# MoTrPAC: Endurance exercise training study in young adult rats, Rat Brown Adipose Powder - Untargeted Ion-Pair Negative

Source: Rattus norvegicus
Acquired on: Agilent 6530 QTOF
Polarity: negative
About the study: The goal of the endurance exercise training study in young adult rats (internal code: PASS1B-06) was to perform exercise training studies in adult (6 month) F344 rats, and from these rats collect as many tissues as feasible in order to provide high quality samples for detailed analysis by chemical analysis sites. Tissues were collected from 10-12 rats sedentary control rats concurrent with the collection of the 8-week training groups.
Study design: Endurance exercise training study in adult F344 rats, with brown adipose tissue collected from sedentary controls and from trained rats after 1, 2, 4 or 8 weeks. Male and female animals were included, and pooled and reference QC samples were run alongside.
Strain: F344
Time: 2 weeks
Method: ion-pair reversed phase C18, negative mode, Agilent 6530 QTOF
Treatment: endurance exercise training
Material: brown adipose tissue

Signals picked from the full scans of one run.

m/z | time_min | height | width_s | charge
389.038 | 6.47 | 7.6e3 | 6 | 1
483.049 | 6.47 | 4.3e3 | 10 | 1
346.990 | 6.47 | 4.2e3 | 8 | 1
437.021 | 6.47 | 2.6e3 | 6 | -
395.056 | 6.47 | 2.4e3 | 5 | -
283.041 | 6.47 | 2.4e3 | 7 | -
359.027 | 6.48 | 6.3e3 | 7 | 1
426.995 | 6.48 | 4.4e3 | 6 | -
314.981 | 6.48 | 4.3e3 | 6 | -
441.030 | 6.48 | 3.0e3 | 7 | -
320.997 | 6.48 | 2.9e3 | 7 | -
471.042 | 6.48 | 2.8e3 | 6 | -
247.014 | 6.50 | 1.2e4 | 9 | -
171.028 | 6.50 | 6.6e3 | 9 | -
204.965 | 6.50 | 5.4e3 | 11 | -
371.003 | 6.50 | 3.7e3 | 6 | -
336.963 | 6.50 | 3.2e3 | 7 | -
208.984 | 6.50 | 3.0e3 | 13 | -
428.994 | 6.50 | 2.6e3 | 11 | -
329.017 | 6.52 | 7.0e3 | 11 | 1
287.052 | 6.52 | 5.1e3 | 6 | -
111.020 | 6.52 | 4.6e3 | 6 | -
368.972 | 6.52 | 3.3e3 | 10 | -
453.024 | 6.52 | 2.8e3 | 12 | -
418.967 | 6.52 | 2.5e3 | 7 | -
229.013 | 6.53 | 7.7e3 | 8 | -
411.019 | 6.53 | 4.1e3 | 9 | -
206.960 | 6.53 | 2.9e3 | 8 | -
335.034 | 6.53 | 2.5e3 | 8 | -
264.903 | 6.53 | 2.5e3 | 11 | -
388.956 | 6.55 | 4.2e3 | 10 | -
346.296 | 6.55 | 4.2e3 | 20 | -
311.015 | 6.55 | 3.4e3 | 8 | -
392.966 | 6.55 | 3.3e3 | 15 | -
498.980 | 6.55 | 2.8e3 | 13 | -
474.967 | 6.55 | 2.6e3 | 13 | -
328.939 | 6.55 | 2.6e3 | 7 | -
299.006 | 6.57 | 1.1e4 | 14 | -
381.009 | 6.57 | 7.4e3 | 15 | -
398.981 | 6.57 | 4.5e3 | 15 | -
306.952 | 6.57 | 4.4e3 | 9 | -
282.958 | 6.57 | 4.0e3 | 11 | -
408.990 | 6.57 | 3.5e3 | 8 | -
387.017 | 6.57 | 3.4e3 | 8 | -
286.970 | 6.57 | 3.3e3 | 12 | -
440.953 | 6.57 | 2.6e3 | 11 | -
463.013 | 6.57 | 2.6e3 | 7 | -
312.969 | 6.57 | 2.5e3 | 11 | -
511.022 | 6.57 | 2.5e3 | 8 | -
200.955 | 6.58 | 8.1e3 | 7 | -
276.941 | 6.58 | 7.6e3 | 12 | -
489.041 | 6.58 | 6.4e3 | 7 | -
266.959 | 6.58 | 3.8e3 | 6 | -
469.007 | 6.58 | 3.7e3 | 11 | -
160.963 | 6.58 | 3.5e3 | 8 | -
310.203 | 6.58 | 2.6e3 | 15 | -
549.063 | 6.60 | 1.2e4 | 6 | 1
234.976 | 6.60 | 1.1e4 | 19 | -
316.980 | 6.60 | 1.0e4 | 14 | -
563.016 | 6.60 | 5.3e3 | 8 | -
571.045 | 6.60 | 4.7e3 | 7 | -
190.973 | 6.60 | 4.2e3 | 8 | -
364.969 | 6.60 | 4.2e3 | 7 | -
318.976 | 6.60 | 4.0e3 | 13 | -
393.018 | 6.60 | 3.9e3 | 6 | -
579.072 | 6.60 | 3.6e3 | 5 | -
436.943 | 6.60 | 3.4e3 | 15 | -
305.023 | 6.60 | 3.0e3 | 13 | -
490.994 | 6.60 | 2.9e3 | 12 | -
520.999 | 6.60 | 2.9e3 | 8 | -
242.965 | 6.60 | 2.5e3 | 12 | -
669.017 | 6.60 | 2.4e3 | 7 | -
356.998 | 6.62 | 1.2e4 | 10 | -
281.005 | 6.62 | 1.0e4 | 8 | -
547.054 | 6.62 | 9.4e3 | 7 | -
801.064 | 6.62 | 6.9e3 | 6 | -
823.045 | 6.62 | 6.5e3 | 5 | 1
438.994 | 6.62 | 6.4e3 | 9 | -
639.010 | 6.62 | 4.9e3 | 9 | 1
807.082 | 6.62 | 4.5e3 | 5 | -
363.011 | 6.62 | 4.4e3 | 7 | -
400.971 | 6.62 | 4.3e3 | 6 | -
943.007 | 6.62 | 4.2e3 | 5 | -
476.957 | 6.62 | 4.0e3 | 13 | -
498.940 | 6.62 | 3.5e3 | 10 | -
645.027 | 6.62 | 3.5e3 | 6 | -
377.056 | 6.62 | 3.5e3 | 6 | -
236.948 | 6.62 | 3.4e3 | 11 | -
194.939 | 6.62 | 3.3e3 | 13 | -
555.083 | 6.62 | 3.2e3 | 8 | -
829.063 | 6.62 | 3.2e3 | 6 | -
460.979 | 6.62 | 2.9e3 | 12 | -
557.004 | 6.62 | 2.9e3 | 7 | -
394.957 | 6.62 | 2.6e3 | 13 | -
654.980 | 6.62 | 2.5e3 | 5 | -
138.980 | 6.62 | 2.4e3 | 6 | -
341.025 | 6.63 | 1.3e4 | 14 | 1
660.992 | 6.63 | 6.3e3 | 7 | -
384.998 | 6.63 | 4.8e3 | 7 | -
319.042 | 6.63 | 4.7e3 | 11 | -
445.011 | 6.63 | 4.1e3 | 11 | -
921.022 | 6.63 | 3.6e3 | 6 | -
758.969 | 6.63 | 3.5e3 | 7 | -
667.008 | 6.63 | 2.7e3 | 6 | -
412.948 | 6.63 | 2.5e3 | 10 | -
482.971 | 6.63 | 2.5e3 | 10 | -
283.068 | 6.65 | 9.5e3 | 7 | -
59.014 | 6.65 | 8.2e3 | 15 | -
367.088 | 6.65 | 6.5e3 | 5 | -
236.971 | 6.65 | 6.0e3 | 18 | -
543.094 | 6.65 | 5.8e3 | 6 | -
381.037 | 6.65 | 5.4e3 | 5 | 1
374.992 | 6.65 | 5.0e3 | 14 | -
501.061 | 6.65 | 4.4e3 | 5 | -
605.046 | 6.65 | 4.3e3 | 6 | -
223.039 | 6.65 | 3.7e3 | 4 | -
599.033 | 6.65 | 3.7e3 | 6 | -
515.104 | 6.65 | 3.4e3 | 4 | -
583.060 | 6.65 | 3.3e3 | 5 | -
767.105 | 6.65 | 3.1e3 | 4 | -
146.983 | 6.65 | 3.1e3 | 6 | -
780.954 | 6.65 | 3.0e3 | 8 | -
382.992 | 6.65 | 2.7e3 | 8 | -
430.043 | 6.65 | 2.5e3 | 4 | -
391.082 | 6.65 | 2.5e3 | 4 | -
271.037 | 6.67 | 1.1e4 | 6 | -
429.154 | 6.67 | 1.0e4 | 6 | -
141.017 | 6.67 | 1.0e4 | 14 | -
130.944 | 6.67 | 1.0e4 | 14 | -
323.041 | 6.67 | 8.7e3 | 6 | -
407.171 | 6.67 | 8.2e3 | 5 | -
505.140 | 6.67 | 6.2e3 | 4 | -
171.077 | 6.67 | 5.9e3 | 4 | -
379.044 | 6.67 | 5.0e3 | 6 | -
132.924 | 6.67 | 4.8e3 | 13 | -
431.148 | 6.67 | 4.8e3 | 4 | -
116.051 | 6.67 | 4.7e3 | 5 | -
369.013 | 6.67 | 4.7e3 | 4 | -
92.928 | 6.67 | 4.7e3 | 4 | -
461.046 | 6.67 | 4.7e3 | 9 | -
348.980 | 6.67 | 4.6e3 | 6 | -
399.025 | 6.67 | 4.5e3 | 6 | -
315.096 | 6.67 | 4.5e3 | 5 | -
301.055 | 6.67 | 4.5e3 | 5 | -
421.011 | 6.67 | 4.0e3 | 6 | -
263.037 | 6.67 | 4.0e3 | 4 | -
128.035 | 6.67 | 3.6e3 | 7 | -
507.077 | 6.67 | 3.3e3 | 6 | -
349.052 | 6.67 | 3.3e3 | 11 | -
429.030 | 6.67 | 3.1e3 | 7 | -
587.143 | 6.67 | 3.0e3 | 4 | -
383.050 | 6.67 | 2.9e3 | 6 | -
94.926 | 6.67 | 2.8e3 | 6 | -
449.091 | 6.67 | 2.8e3 | 5 | -
307.067 | 6.67 | 2.7e3 | 7 | -
405.043 | 6.67 | 2.6e3 | 4 | -
100.934 | 6.67 | 2.6e3 | 13 | -
561.076 | 6.67 | 2.6e3 | 5 | -
212.911 | 6.67 | 2.6e3 | 10 | -
196.895 | 6.67 | 2.6e3 | 9 | -
300.039 | 6.68 | 8.6e3 | 13 | -
340.994 | 6.68 | 4.6e3 | 13 | -
329.112 | 6.68 | 4.1e3 | 4 | -
99.926 | 6.68 | 4.0e3 | 8 | -
225.064 | 6.68 | 3.7e3 | 5 | -
117.929 | 6.68 | 2.8e3 | 15 | -
481.029 | 6.68 | 2.6e3 | 4 | -
324.086 | 6.68 | 2.4e3 | 4 | -
397.079 | 6.70 | 9.7e3 | 4 | -
103.040 | 6.70 | 7.7e3 | 4 | -
385.049 | 6.70 | 5.1e3 | 5 | -
319.020 | 6.70 | 3.2e3 | 3 | -
401.025 | 6.70 | 3.2e3 | 10 | -
514.981 | 6.70 | 2.5e3 | 13 | -
421.069 | 6.71 | 1.1e4 | 4 | -
290.966 | 6.71 | 9.7e3 | 4 | -
274.992 | 6.71 | 8.2e3 | 5 | -
335.012 | 6.71 | 5.3e3 | 8 | -
253.049 | 6.71 | 5.1e3 | 5 | -
550.994 | 6.71 | 5.0e3 | 4 | -
283.020 | 6.71 | 4.8e3 | 4 | -
473.066 | 6.71 | 4.5e3 | 7 | -
647.014 | 6.71 | 4.5e3 | 7 | -
713.047 | 6.71 | 4.4e3 | 7 | -
529.000 | 6.71 | 3.3e3 | 4 | -
641.001 | 6.71 | 2.7e3 | 11 | -
585.057 | 6.71 | 2.5e3 | 7 | -
350.979 | 6.73 | 1.2e4 | 7 | -
268.978 | 6.73 | 1.1e4 | 8 | -
819.028 | 6.73 | 8.4e3 | 5 | 1
574.964 | 6.73 | 6.5e3 | 5 | -
484.959 | 6.73 | 6.3e3 | 6 | -
656.974 | 6.73 | 6.0e3 | 8 | -
940.974 | 6.73 | 5.4e3 | 7 | -
752.993 | 6.73 | 4.6e3 | 8 | -
1007.008 | 6.73 | 4.3e3 | 6 | -
420.922 | 6.73 | 4.0e3 | 7 | -
885.061 | 6.73 | 3.9e3 | 4 | -
834.995 | 6.73 | 3.5e3 | 5 | -
478.945 | 6.73 | 3.3e3 | 8 | -
